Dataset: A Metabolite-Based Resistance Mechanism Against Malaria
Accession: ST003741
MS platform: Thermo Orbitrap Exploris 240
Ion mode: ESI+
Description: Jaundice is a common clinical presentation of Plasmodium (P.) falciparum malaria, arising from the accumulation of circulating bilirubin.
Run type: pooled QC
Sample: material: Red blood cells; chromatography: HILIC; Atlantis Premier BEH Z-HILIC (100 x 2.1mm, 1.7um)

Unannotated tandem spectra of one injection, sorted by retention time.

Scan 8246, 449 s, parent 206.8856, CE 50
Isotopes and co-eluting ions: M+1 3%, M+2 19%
(68.0065,207) (92.9039,278) (93.1921,210) (122.9247,999) (125.4911,257)
(187.3985,202)

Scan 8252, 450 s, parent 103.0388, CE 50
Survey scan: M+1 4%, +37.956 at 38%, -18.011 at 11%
(46.7317,545) (58.0653,934) (59.8568,550) (61.1154,519) (65.1365,554)
(85.0284,606) (86.0966,999)

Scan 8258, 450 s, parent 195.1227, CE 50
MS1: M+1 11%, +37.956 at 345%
(45.0334,999) (65.0597,451) (165.8723,360)

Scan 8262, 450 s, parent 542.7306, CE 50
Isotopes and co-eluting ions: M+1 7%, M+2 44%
(62.4536,59) (66.5602,62) (96.7095,51) (122.9244,999) (206.8860,329)

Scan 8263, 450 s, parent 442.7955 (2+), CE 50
(94.2154,432) (105.3900,426) (122.9243,999) (129.4222,381) (143.3144,392)
(163.2102,352) (168.2593,400) (185.1407,382) (572.3085,423) (757.2877,366)

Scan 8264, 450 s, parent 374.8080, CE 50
(54.9116,474) (56.3512,538) (75.0576,520) (114.7686,614) (122.9249,999)
(123.7728,522) (175.4759,502)

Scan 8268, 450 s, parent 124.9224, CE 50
(40.9612,999) (46.2758,86) (48.6307,90) (73.1881,85) (101.8871,91)

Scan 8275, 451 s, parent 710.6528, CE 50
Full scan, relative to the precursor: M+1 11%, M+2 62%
(76.1736,112) (122.9244,999) (206.8855,394) (235.6784,107) (290.8474,143)

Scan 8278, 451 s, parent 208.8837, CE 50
(50.4242,532) (63.0283,580) (122.9243,703) (124.9227,999)

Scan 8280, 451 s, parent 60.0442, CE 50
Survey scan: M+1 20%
(42.0336,16) (43.0178,346) (44.0495,16) (56.7906,11) (60.0443,999)

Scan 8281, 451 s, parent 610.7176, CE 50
(122.9248,999) (130.0041,576) (244.7335,617) (286.2905,602)

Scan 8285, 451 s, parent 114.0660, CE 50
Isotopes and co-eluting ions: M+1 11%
(44.0494,999) (72.0809,183) (93.9943,65) (112.1170,62) (114.0658,873)
